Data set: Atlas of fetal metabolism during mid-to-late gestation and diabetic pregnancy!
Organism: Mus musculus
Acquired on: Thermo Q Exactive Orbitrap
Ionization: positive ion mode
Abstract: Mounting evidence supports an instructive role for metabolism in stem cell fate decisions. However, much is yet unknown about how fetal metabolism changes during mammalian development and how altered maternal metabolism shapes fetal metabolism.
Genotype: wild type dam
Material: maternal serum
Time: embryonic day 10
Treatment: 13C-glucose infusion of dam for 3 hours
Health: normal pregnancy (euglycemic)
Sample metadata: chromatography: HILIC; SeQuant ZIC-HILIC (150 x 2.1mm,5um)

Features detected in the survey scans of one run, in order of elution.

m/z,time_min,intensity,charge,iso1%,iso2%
173.1359,12.77,7.7e3,-,-,-
158.0959,12.77,7.6e3,-,-,-
184.9655,12.77,6.9e3,-,-,-
212.0581,12.82,1.9e4,-,-,-
123.0551,12.82,1.4e4,-,-,-
243.1366,12.82,1.3e4,-,-,-
176.0915,12.82,1.3e4,-,-,-
302.9157,12.82,1.0e4,-,-,-
212.1079,12.82,9.4e3,-,-,-
395.9179,12.88,8.7e3,-,-,-
212.1155,12.88,8.3e3,-,-,-
101.0711,12.88,7.8e3,-,-,-
500.8876,12.88,6.3e3,-,-,-
324.8975,12.94,8.6e3,-,-,-
243.9355,12.94,5.6e3,-,-,-
149.0593,12.94,5.2e3,-,-,-
391.9588,13.00,3.0e4,1,23,-
189.2015,13.00,2.3e4,-,-,-
189.1637,13.00,1.8e4,-,-,-
257.1485,13.00,1.2e4,-,-,-
224.1275,13.00,8.2e3,-,-,-
415.2094,13.00,5.8e3,-,-,-
211.1159,13.06,4.1e4,-,-,-
144.1127,13.06,2.1e4,-,-,-
244.9318,13.06,1.8e4,-,-,-
233.0978,13.06,1.1e4,-,-,-
150.0757,13.06,6.9e3,-,-,-
218.1379,13.06,6.6e3,-,-,-
253.1790,13.06,5.6e3,-,-,-
186.1232,13.06,5.6e3,-,-,-
163.0748,13.06,4.9e3,-,-,-
190.1312,13.11,4.3e4,-,-,-
189.1605,13.11,2.2e4,-,-,-
300.9275,13.11,1.0e4,-,-,-
309.0931,13.11,9.3e3,-,-,-
280.9339,13.11,8.5e3,-,-,-
189.1130,13.11,8.1e3,-,-,-
185.1166,13.11,7.7e3,-,-,-
400.2213,13.11,7.1e3,-,-,-
417.9554,13.11,6.3e3,-,-,-
177.0855,13.11,5.5e3,-,-,-
474.8914,13.11,5.3e3,-,-,-
118.0516,13.11,5.3e3,-,-,-
239.1480,13.11,4.1e3,-,-,-
212.0115,13.17,3.3e4,-,-,-
402.8733,13.17,8.9e3,-,-,-
312.9855,13.17,7.2e3,-,-,-
153.0905,13.17,6.2e3,-,-,-
201.1116,13.17,6.2e3,-,-,-
200.1275,13.17,5.8e3,-,-,-
422.9104,13.17,5.6e3,-,-,-
217.0223,13.23,1.3e4,-,-,-
226.0967,13.23,4.5e3,-,-,-
212.0611,13.29,3.5e4,-,-,-
396.9142,13.29,2.6e4,-,-,-
246.1326,13.29,1.0e4,-,-,-
262.9426,13.29,8.4e3,-,-,-
416.0262,13.29,6.4e3,-,-,-
218.0254,13.29,6.4e3,-,-,-
212.1748,13.35,3.0e4,-,-,-
322.9088,13.35,2.8e4,-,-,-
171.0883,13.35,7.1e3,-,-,-
320.9261,13.35,7.1e3,-,-,-
344.8908,13.35,6.5e3,-,-,-
104.0593,13.35,5.7e3,-,-,-
126.0540,13.35,4.6e3,-,-,-
124.0391,13.35,4.5e3,-,-,-
215.0154,13.41,8.3e4,-,-,-
313.9819,13.41,2.8e4,-,-,-
318.9374,13.41,2.2e4,-,-,-
176.9610,13.41,1.3e4,-,-,-
380.8929,13.41,8.7e3,-,-,-
330.0716,13.41,7.9e3,-,-,-
309.1643,13.41,6.2e3,-,-,-
171.1716,13.41,5.9e3,-,-,-
198.1484,13.41,5.5e3,-,-,-
278.2104,13.41,5.2e3,-,-,-
314.9815,13.41,4.7e3,-,-,-
264.1581,13.41,4.7e3,-,-,-
225.1223,13.41,4.6e3,-,-,-
258.9790,13.41,4.3e3,-,-,-
216.0187,13.47,2.3e4,-,-,-
198.9427,13.47,1.2e4,-,-,-
397.9142,13.47,6.8e3,-,-,-
89.0712,13.47,6.3e3,-,-,-
177.0541,13.47,6.1e3,-,-,-
240.9241,13.47,4.9e3,-,-,-
206.1017,13.47,4.5e3,-,-,-
171.1200,13.47,4.5e3,-,-,-
399.8892,13.53,8.3e3,-,-,-
317.9408,13.53,6.5e3,-,-,-
274.1751,13.53,4.3e3,-,-,-
400.8859,13.58,3.0e4,-,-,-
230.9895,13.58,9.5e3,-,-,-
434.0368,13.58,8.2e3,-,-,-
321.9124,13.58,8.0e3,-,-,-
278.9021,13.58,6.9e3,-,-,-
279.0921,13.58,5.3e3,-,-,-
212.0669,13.58,5.1e3,-,-,-
226.1065,13.58,4.7e3,-,-,-
197.1528,13.58,4.5e3,-,-,-
317.0830,13.58,4.2e3,-,-,-
186.1063,13.65,1.2e4,-,-,-
148.0600,13.65,9.3e3,-,-,-
191.1099,13.70,9.0e3,-,-,-
166.0970,13.70,6.0e3,-,-,-
204.1589,13.70,5.5e3,-,-,-
198.1230,13.70,4.6e3,-,-,-
246.2418,13.70,4.0e3,-,-,-
105.0740,13.76,1.9e4,-,-,-
315.1479,13.76,4.7e3,-,-,-
257.9317,13.82,3.7e5,-,-,-
262.8871,13.82,1.3e5,-,-,-
274.9581,13.82,1.1e5,-,-,-
279.9136,13.82,6.7e4,-,-,-
284.8689,13.82,6.1e4,-,-,-
434.8901,13.82,5.3e4,-,-,-
417.8634,13.82,2.3e4,-,-,-
439.8457,13.82,2.0e4,-,-,-
325.8953,13.82,1.7e4,-,-,-
306.8507,13.82,1.7e4,-,-,-
300.8427,13.82,1.5e4,-,-,-
278.8609,13.82,1.1e4,-,-,-
277.1980,13.82,1.0e4,-,-,-
444.8007,13.82,1.0e4,-,-,-
469.0186,13.82,9.2e3,-,-,-
473.9737,13.82,7.2e3,-,-,-
495.8464,13.82,6.7e3,-,-,-
200.1638,13.82,4.4e3,-,-,-
315.0784,13.88,2.3e5,1,11,-
212.0859,13.88,3.0e4,-,-,-
118.0724,13.88,5.9e3,-,-,-
165.1130,13.88,5.9e3,-,-,-
286.2001,13.88,5.1e3,-,-,-
212.0837,13.94,3.3e4,-,-,-
342.2006,13.94,9.4e3,-,-,-
294.1002,13.94,8.3e3,-,-,-
212.0774,13.94,6.3e3,-,-,-
205.1177,13.94,4.9e3,-,-,-
337.8975,14.00,2.4e5,-,-,-
354.9241,14.00,1.7e5,-,-,-
359.8794,14.00,7.5e4,-,-,-
364.8348,14.00,5.9e4,-,-,-
315.1569,14.00,2.3e4,-,-,-
212.1381,14.00,1.0e4,-,-,-
202.1433,14.00,6.3e3,-,-,-
117.1386,14.00,5.7e3,-,-,-
314.1694,14.00,5.1e3,-,-,-
272.2573,14.00,4.9e3,-,-,-
242.1568,14.00,4.6e3,-,-,-
342.8529,14.06,7.3e4,-,-,-
76.0397,14.06,5.6e4,-,-,-
386.8165,14.06,2.0e4,-,-,-
136.0423,14.06,1.3e4,-,-,-
380.8087,14.06,9.2e3,-,-,-
251.0687,14.06,8.6e3,-,-,-
474.8700,14.06,7.5e3,-,-,-
190.1432,14.06,6.5e3,-,-,-
104.0988,14.06,5.9e3,-,-,-
195.0645,14.06,5.8e3,-,-,-
270.1799,14.06,4.5e3,-,-,-
193.1429,14.06,4.5e3,-,-,-
214.0984,14.12,3.2e4,-,-,-
212.0579,14.12,2.8e4,-,-,-
215.1632,14.12,1.0e4,-,-,-
173.1164,14.12,9.2e3,-,-,-
104.0425,14.12,6.6e3,-,-,-
171.0528,14.12,5.3e3,-,-,-
188.0912,14.12,4.8e3,-,-,-
187.0958,14.12,4.7e3,-,-,-
216.1588,14.12,4.5e3,-,-,-
181.1216,14.12,4.4e3,-,-,-
212.1049,14.17,3.0e4,-,-,-
244.1896,14.17,9.2e3,-,-,-
168.0957,14.17,5.0e3,-,-,-
174.1484,14.17,5.0e3,-,-,-
236.1118,14.17,4.8e3,-,-,-
232.1173,14.17,4.8e3,-,-,-
183.9741,14.17,4.4e3,-,-,-
182.0928,14.17,4.3e3,-,-,-
262.1427,14.23,6.7e3,-,-,-
118.0512,14.23,6.4e3,-,-,-
199.9968,14.23,6.4e3,-,-,-
142.1222,14.23,6.4e3,-,-,-
240.1697,14.23,4.1e3,-,-,-
225.1952,14.23,4.0e3,-,-,-
212.0525,14.29,1.3e4,-,-,-
158.9215,14.29,1.2e4,-,-,-
157.0854,14.29,6.1e3,-,-,-
104.0822,14.29,5.4e3,-,-,-
382.1987,14.29,5.3e3,-,-,-
220.1769,14.29,5.2e3,-,-,-
284.1956,14.35,1.8e4,-,-,-
354.0345,14.35,8.7e3,-,-,-
397.9140,14.35,5.9e3,-,-,-
134.0807,14.35,5.7e3,-,-,-
194.1169,14.41,5.8e4,-,-,-
212.0807,14.41,1.2e4,-,-,-
113.0709,14.41,5.7e3,-,-,-
216.1225,14.41,4.6e3,-,-,-
